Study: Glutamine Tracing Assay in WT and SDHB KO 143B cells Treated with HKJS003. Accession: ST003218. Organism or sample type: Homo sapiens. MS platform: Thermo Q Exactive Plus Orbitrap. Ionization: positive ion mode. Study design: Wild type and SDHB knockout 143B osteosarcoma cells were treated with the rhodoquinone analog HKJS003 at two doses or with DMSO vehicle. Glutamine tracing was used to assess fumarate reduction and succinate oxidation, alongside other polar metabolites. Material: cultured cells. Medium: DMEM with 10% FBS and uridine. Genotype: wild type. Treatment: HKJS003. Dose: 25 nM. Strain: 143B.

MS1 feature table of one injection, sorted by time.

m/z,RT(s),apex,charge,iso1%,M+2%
126.078,77,3.4e4,-,-,-
154.134,77,3.1e4,-,-,-
200.165,77,3.1e4,-,-,-
644.495,77,3.1e4,-,-,-
112.095,77,2.8e4,-,-,-
192.102,77,2.8e4,-,-,-
326.378,77,2.7e4,-,-,-
722.504,77,2.5e4,-,-,-
164.120,77,2.3e4,-,-,-
135.067,77,2.3e4,-,-,-
127.051,77,2.2e4,-,-,-
120.056,77,2.0e4,-,-,-
176.144,77,1.9e4,-,-,-
125.038,79,3.3e4,-,-,-
202.108,79,2.6e4,-,-,-
180.067,80,2.9e4,-,-,-
168.077,80,2.7e4,-,-,-
180.138,80,2.5e4,-,-,-
306.301,80,2.4e4,-,-,-
394.239,80,2.2e4,-,-,-
205.137,80,1.9e4,-,-,-
144.066,82,2.6e4,-,-,-
141.066,82,2.5e4,-,-,-
206.118,82,2.3e4,-,-,-
761.221,82,2.3e4,-,-,-
155.107,82,2.3e4,-,-,-
192.122,82,2.1e4,-,-,-
105.045,83,1.1e5,-,-,-
385.178,83,3.2e4,-,-,-
149.096,83,2.6e4,-,-,-
160.097,83,2.3e4,-,-,-
156.175,83,2.3e4,-,-,-
214.180,83,1.8e4,-,-,-
188.129,85,2.6e4,-,-,-
790.588,85,2.2e4,-,-,-
130.139,85,2.1e4,-,-,-
122.060,85,1.9e4,-,-,-
114.055,86,3.1e4,-,-,-
104.037,86,3.1e4,-,-,-
198.113,86,2.8e4,-,-,-
155.082,86,2.6e4,-,-,-
319.055,86,2.4e4,-,-,-
74.099,87,5.7e4,-,-,-
150.103,87,3.1e4,-,-,-
473.305,87,3.1e4,-,-,-
380.223,87,2.6e4,-,-,-
209.165,87,2.4e4,-,-,-
124.041,87,2.1e4,-,-,-
659.514,87,2.1e4,-,-,-
133.105,87,2.0e4,-,-,-
234.222,87,2.0e4,-,-,-
170.154,87,1.9e4,-,-,-
417.377,87,1.9e4,-,-,-
95.061,89,3.4e5,-,-,-
100.040,89,3.1e4,-,-,-
121.102,89,2.8e4,-,-,-
406.263,90,4.1e4,-,-,-
160.076,90,2.5e4,-,-,-
502.374,90,2.2e4,-,-,-
126.078,90,2.1e4,-,-,-
133.086,92,2.9e4,-,-,-
138.055,92,2.6e4,-,-,-
115.095,92,2.5e4,-,-,-
105.074,92,2.1e4,-,-,-
127.062,92,2.1e4,-,-,-
95.061,93,3.0e5,-,-,-
97.040,93,3.6e4,-,-,-
193.002,93,3.1e4,-,-,-
235.081,93,2.8e4,-,-,-
186.185,93,2.6e4,-,-,-
120.066,93,2.1e4,-,-,-
130.112,93,2.1e4,-,-,-
119.049,95,2.2e4,-,-,-
78.956,95,2.2e4,-,-,-
130.168,96,5.3e4,-,-,-
369.384,96,2.0e4,-,-,-
255.232,96,2.0e4,-,-,-
141.091,96,1.7e4,-,-,-
105.045,98,9.8e4,-,-,-
105.063,98,3.0e4,-,-,-
387.137,98,2.4e4,-,-,-
272.259,98,2.3e4,-,-,-
107.967,99,6.3e4,-,-,-
232.191,99,5.3e4,-,-,-
139.988,99,3.2e4,-,-,-
222.112,99,3.1e4,-,-,-
205.086,99,3.0e4,-,-,-
405.200,99,2.9e4,-,-,-
98.985,99,2.6e4,-,-,-
259.191,99,2.4e4,-,-,-
107.071,99,2.4e4,-,-,-
206.154,101,1.2e5,-,-,-
314.269,101,3.2e4,-,-,-
114.055,101,3.0e4,-,-,-
167.118,101,2.9e4,-,-,-
197.154,101,2.8e4,-,-,-
134.071,101,2.8e4,-,-,-
615.488,101,2.7e4,-,-,-
644.495,101,2.6e4,-,-,-
124.112,101,2.5e4,-,-,-
285.181,101,2.3e4,-,-,-
237.185,101,2.3e4,-,-,-
192.122,101,2.1e4,-,-,-
118.091,102,4.2e4,-,-,-
155.082,102,2.7e4,-,-,-
217.162,102,2.6e4,-,-,-
133.080,102,2.5e4,-,-,-
96.064,102,2.5e4,-,-,-
163.098,102,2.4e4,-,-,-
417.377,102,2.3e4,-,-,-
101.060,102,2.1e4,-,-,-
121.088,102,2.1e4,-,-,-
113.091,102,2.1e4,-,-,-
129.139,104,4.5e4,-,-,-
201.160,104,3.0e4,-,-,-
154.134,104,2.6e4,-,-,-
202.144,104,2.4e4,-,-,-
204.087,104,2.4e4,-,-,-
140.118,104,2.2e4,-,-,-
120.056,104,2.0e4,-,-,-
155.107,104,1.9e4,-,-,-
237.196,105,2.4e5,1,20,-
373.121,105,3.5e4,-,-,-
412.189,105,3.2e4,-,-,-
208.133,105,2.9e4,-,-,-
170.154,105,2.5e4,-,-,-
115.095,105,2.3e4,-,-,-
180.067,105,2.1e4,-,-,-
272.222,105,1.7e4,-,-,-
128.954,106,2.2e5,-,-,-
198.186,106,3.2e4,-,-,-
168.102,106,3.0e4,-,-,-
124.041,106,2.8e4,-,-,-
89.055,106,2.5e4,-,-,-
502.375,106,2.5e4,-,-,-
133.101,106,2.1e4,-,-,-
149.082,108,2.9e4,-,-,-
141.066,108,2.4e4,-,-,-
130.154,109,9.1e4,-,-,-
137.082,109,3.0e4,-,-,-
178.115,109,2.9e4,-,-,-
202.108,109,2.1e4,-,-,-
132.081,111,3.2e4,-,-,-
213.123,111,2.9e4,-,-,-
192.102,111,2.6e4,-,-,-
135.081,111,2.4e4,-,-,-
385.274,112,2.7e5,1,29,-
792.576,112,2.4e5,-,-,-
764.546,112,7.5e4,-,-,-
884.543,112,5.4e4,-,-,-
199.133,112,2.9e4,-,-,-
106.087,112,2.6e4,-,-,-
838.560,114,2.8e5,1,50,-
313.274,114,1.8e5,-,-,-
311.258,114,1.3e5,-,-,-
812.544,114,1.2e5,-,-,-
866.590,114,8.6e4,-,-,-
775.549,114,8.2e4,-,-,-
337.274,114,8.1e4,-,-,-
885.548,114,7.4e4,-,-,-
810.529,114,5.1e4,-,-,-
816.576,114,5.0e4,-,-,-
520.356,114,4.9e4,-,-,-
285.243,114,4.0e4,-,-,-
186.222,114,2.5e4,-,-,-
904.591,115,3.1e5,1,51,-
790.564,115,3.0e5,1,54,65
788.545,115,2.7e5,1,42,-
762.529,115,2.4e5,1,46,51
625.519,115,1.9e5,1,52,-
577.520,115,1.5e5,1,28,-
836.545,115,1.3e5,1,56,-
629.551,115,8.2e4,-,-,-
605.550,115,7.6e4,-,-,-
887.564,115,7.6e4,-,-,-
364.342,115,7.1e4,-,-,-
876.560,115,6.6e4,-,-,-
814.561,115,6.3e4,-,-,-
863.565,115,5.1e4,-,-,-
708.512,117,3.2e5,1,44,-
627.536,117,2.4e5,1,44,-
603.535,117,2.2e5,1,42,-
880.590,117,1.9e5,1,44,-
902.576,117,1.9e5,1,60,-
776.553,117,9.7e4,1,52,-
882.601,117,8.6e4,-,-,-
878.573,117,6.8e4,-,-,-
575.504,117,5.8e4,-,-,-
774.542,117,5.8e4,-,-,-
750.543,118,3.3e5,1,45,-
680.481,118,3.2e5,1,51,-
748.527,118,3.0e5,1,60,-
752.559,118,2.2e5,1,42,23
740.524,118,2.1e5,1,37,-
742.538,118,1.4e5,1,54,-
722.511,118,1.4e5,-,-,-
538.520,118,1.1e5,-,-,-
778.575,118,7.8e4,-,-,-
702.214,118,7.0e4,3,101,-
852.560,118,6.1e4,-,-,-
